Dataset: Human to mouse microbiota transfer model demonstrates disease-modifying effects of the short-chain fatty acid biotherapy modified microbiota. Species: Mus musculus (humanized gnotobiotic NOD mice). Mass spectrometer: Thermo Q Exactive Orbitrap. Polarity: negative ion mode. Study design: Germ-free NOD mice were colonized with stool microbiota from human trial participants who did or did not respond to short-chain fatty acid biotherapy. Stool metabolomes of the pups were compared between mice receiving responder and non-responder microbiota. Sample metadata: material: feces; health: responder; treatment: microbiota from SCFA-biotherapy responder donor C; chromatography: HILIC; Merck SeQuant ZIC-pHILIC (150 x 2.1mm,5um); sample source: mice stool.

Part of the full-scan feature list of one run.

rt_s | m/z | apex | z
577 | 191.0196 | 8.4e5 | -
577 | 255.0511 | 5.4e5 | -
577 | 449.1296 | 3.7e5 | -
577 | 279.0731 | 3.4e5 | -
577 | 291.0720 | 3.1e5 | -
577 | 230.0753 | 2.9e5 | -
578 | 307.1297 | 1.4e6 | -
578 | 209.0547 | 9.6e5 | -
578 | 190.0719 | 8.7e5 | -
578 | 371.0968 | 3.3e5 | -
578 | 404.1730 | 3.2e5 | -
578 | 410.1556 | 2.9e5 | -
579 | 175.0246 | 1.6e6 | -
579 | 273.0877 | 7.2e5 | -
579 | 110.9579 | 4.8e5 | -
579 | 324.1391 | 3.5e5 | -
579 | 246.0613 | 3.4e5 | -
579 | 274.1410 | 3.4e5 | -
580 | 234.0982 | 1.4e6 | -
580 | 302.0860 | 9.0e5 | -
580 | 180.9812 | 3.7e5 | -
580 | 239.0673 | 3.7e5 | -
580 | 113.0355 | 3.7e5 | -
580 | 100.0039 | 3.1e5 | -
580 | 177.5695 | 3.0e5 | -
581 | 356.1466 | 1.1e6 | -
581 | 198.0881 | 7.1e5 | -
581 | 206.0127 | 6.0e5 | -
581 | 139.0512 | 5.9e5 | -
581 | 343.1315 | 5.3e5 | -
581 | 376.1160 | 3.9e5 | -
581 | 140.9780 | 2.9e5 | -
582 | 191.0018 | 1.2e6 | -
582 | 245.0667 | 1.2e6 | -
582 | 514.3252 | 4.4e5 | -
582 | 358.1981 | 3.8e5 | -
582 | 144.0301 | 2.9e5 | -
583 | 342.1667 | 1.3e6 | -
583 | 236.0563 | 1.0e6 | 1
583 | 176.9861 | 9.2e5 | -
583 | 262.0580 | 5.5e5 | -
583 | 256.1187 | 3.5e5 | -
583 | 204.0311 | 3.4e5 | -
583 | 236.0675 | 3.0e5 | -
584 | 315.1199 | 1.2e6 | -
584 | 231.1237 | 5.7e5 | -
584 | 316.1034 | 2.9e5 | -
585 | 245.0933 | 2.5e6 | -
585 | 220.0643 | 8.2e5 | -
585 | 116.0352 | 3.7e5 | -
585 | 194.0455 | 3.6e5 | -
586 | 258.0512 | 1.1e6 | -
586 | 368.1466 | 4.3e5 | -
586 | 314.1234 | 3.4e5 | -
586 | 247.0709 | 3.0e5 | -
587 | 341.0512 | 5.1e5 | -
587 | 343.1698 | 2.9e5 | -
588 | 451.0657 | 1.6e6 | 1
588 | 498.1353 | 5.0e5 | -
588 | 160.0401 | 3.7e5 | -
588 | 271.0456 | 3.4e5 | -
588 | 197.1181 | 3.4e5 | -
588 | 181.0618 | 3.3e5 | -
589 | 291.1085 | 7.1e5 | -
589 | 193.0173 | 5.7e5 | -
589 | 375.1194 | 5.1e5 | -
590 | 460.1203 | 6.7e5 | -
590 | 352.1024 | 3.1e5 | -
590 | 412.1241 | 3.1e5 | -
590 | 324.1066 | 2.9e5 | -
591 | 176.0563 | 2.0e6 | -
591 | 305.0362 | 5.2e5 | -
591 | 200.0563 | 2.8e6 | -
591 | 220.0823 | 1.5e6 | -
591 | 279.0386 | 1.1e6 | -
591 | 327.0441 | 9.5e5 | -
591 | 216.0597 | 5.5e5 | -
591 | 651.3088 | 4.1e5 | -
592 | 361.1135 | 2.1e6 | -
592 | 306.0573 | 1.5e6 | -
592 | 282.0285 | 5.3e5 | -
592 | 281.0351 | 4.1e5 | -
592 | 342.0786 | 3.0e5 | -
592 | 156.0776 | 2.9e5 | -
593 | 265.0442 | 2.1e6 | 1
593 | 165.0227 | 1.8e6 | -
593 | 568.1379 | 1.0e6 | -
593 | 301.0352 | 6.9e5 | -
593 | 399.1421 | 3.6e5 | -
593 | 186.9705 | 3.5e5 | -
593 | 260.0769 | 3.5e5 | -
593 | 278.0887 | 3.1e5 | -
594 | 251.1034 | 7.4e5 | -
594 | 349.1140 | 6.5e5 | -
594 | 210.9916 | 6.1e5 | -
594 | 275.0773 | 6.0e5 | -
594 | 284.1132 | 3.8e5 | -
594 | 216.0336 | 3.3e5 | -
594 | 408.1401 | 3.2e5 | -
595 | 174.0987 | 2.3e6 | -
